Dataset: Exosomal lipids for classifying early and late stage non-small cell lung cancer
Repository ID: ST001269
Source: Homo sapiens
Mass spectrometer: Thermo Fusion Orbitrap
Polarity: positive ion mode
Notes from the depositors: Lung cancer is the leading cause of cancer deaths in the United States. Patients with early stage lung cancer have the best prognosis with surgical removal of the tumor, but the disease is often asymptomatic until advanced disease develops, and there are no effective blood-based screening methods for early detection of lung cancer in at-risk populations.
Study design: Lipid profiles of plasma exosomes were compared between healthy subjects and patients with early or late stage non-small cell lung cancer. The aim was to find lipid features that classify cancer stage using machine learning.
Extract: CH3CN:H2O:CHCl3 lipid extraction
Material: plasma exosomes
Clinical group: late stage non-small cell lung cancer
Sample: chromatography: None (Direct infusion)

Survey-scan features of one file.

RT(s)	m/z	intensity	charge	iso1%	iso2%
160	236.177	6.4e5	-	-	-
160	180.138	6.4e5	-	-	-
160	602.375	6.4e5	-	-	-
160	411.223	6.3e5	-	-	-
160	367.196	6.3e5	-	-	-
160	217.159	6.3e5	-	-	-
160	223.133	6.0e5	-	-	-
160	656.458	5.7e5	-	-	-
160	933.729	5.6e5	-	-	-
160	490.286	5.5e5	-	-	-
160	602.338	5.5e5	-	-	-
160	780.459	5.5e5	-	-	-
160	377.233	5.4e5	-	-	-
160	646.365	5.4e5	-	-	-
160	583.470	5.4e5	1	60	-
160	948.721	5.4e5	1	42	-
160	386.238	5.3e5	-	-	-
160	534.312	5.2e5	-	-	-
160	455.249	5.1e5	-	-	-
160	225.112	4.9e5	-	-	-
160	399.246	4.9e5	-	-	-
160	256.300	4.8e5	-	-	-
160	606.546	4.8e5	-	-	-
160	614.442	4.7e5	-	-	-
160	460.275	4.5e5	-	-	-
160	291.195	4.5e5	-	-	-
160	271.154	4.3e5	-	-	-
160	532.296	4.3e5	-	-	-
160	258.243	4.2e5	-	-	-
160	612.432	4.1e5	-	-	-
160	313.201	4.1e5	-	-	-
160	494.405	3.5e5	-	-	-
160	890.715	3.5e5	-	-	-
160	744.510	3.4e5	-	-	-
160	331.224	3.2e5	-	-	-
160	421.259	3.2e5	-	-	-
160	237.148	3.2e5	-	-	-
160	792.605	3.2e5	-	-	-
160	544.333	3.2e5	-	-	-
160	443.273	3.0e5	-	-	-
160	333.207	2.6e5	-	-	-
160	193.159	2.5e5	-	-	-
160	530.354	2.4e5	-	-	-
176	202.081	1.2e3	-	-	-
176	191.086	4.2e2	-	-	-
176	202.109	2.7e2	-	-	-
182	202.078	7.6e5	-	-	-
182	178.078	6.2e2	-	-	-
182	201.082	3.5e2	-	-	-
188	204.089	1.4e4	1	7	-
188	204.084	1.2e4	1	5	-
188	215.073	2.3e3	1	21	-
188	216.081	9.0e2	-	-	-
188	202.090	3.4e2	-	-	-
194	202.078	7.6e5	-	-	-
194	205.097	1.9e3	-	-	-
200	189.070	5.3e3	1	14	-
200	202.080	1.7e3	-	-	-
200	202.075	1.3e3	-	-	-
200	214.065	1.3e3	-	-	-
200	190.065	1.3e3	-	-	-
200	202.074	1.3e3	-	-	-
200	202.071	3.7e2	-	-	-
206	200.062	1.6e3	-	-	-
206	202.083	7.1e2	-	-	-
206	202.084	6.4e2	-	-	-
206	218.073	6.3e2	-	-	-
206	202.108	3.7e2	-	-	-
211	202.079	5.2e3	-	-	-
211	202.080	1.7e3	-	-	-
211	202.075	1.5e3	-	-	-
211	192.093	1.3e3	-	-	-
211	205.101	1.2e3	-	-	-
229	678.479	9.8e5	1	35	-
229	416.215	9.2e5	1	14	-
229	722.505	7.8e5	1	51	-
229	766.531	5.2e5	1	40	-
229	635.456	4.3e5	-	-	-
229	902.813	3.5e5	-	-	-
229	810.557	2.8e5	1	49	-
234	503.324	6.7e5	-	-	-
234	444.405	1.6e5	-	-	-
234	854.583	1.2e5	-	-	-
234	811.604	1.1e5	-	-	-
234	807.573	1.0e5	-	-	-
234	677.685	1.0e5	-	-	-
239	173.449	4.5e5	-	-	-
239	881.756	2.1e5	-	-	-
239	442.791	1.6e5	-	-	-
239	904.831	1.6e5	-	-	-
239	531.274	1.6e5	-	-	-
239	371.316	1.2e5	-	-	-
239	853.726	1.1e5	-	-	-
239	465.218	1.1e5	-	-	-
239	230.175	1.1e5	-	-	-
239	723.661	1.0e5	-	-	-
245	902.817	5.3e5	-	-	-
245	933.729	1.2e5	-	-	-
245	808.585	1.2e5	-	-	-
245	377.233	1.1e5	-	-	-
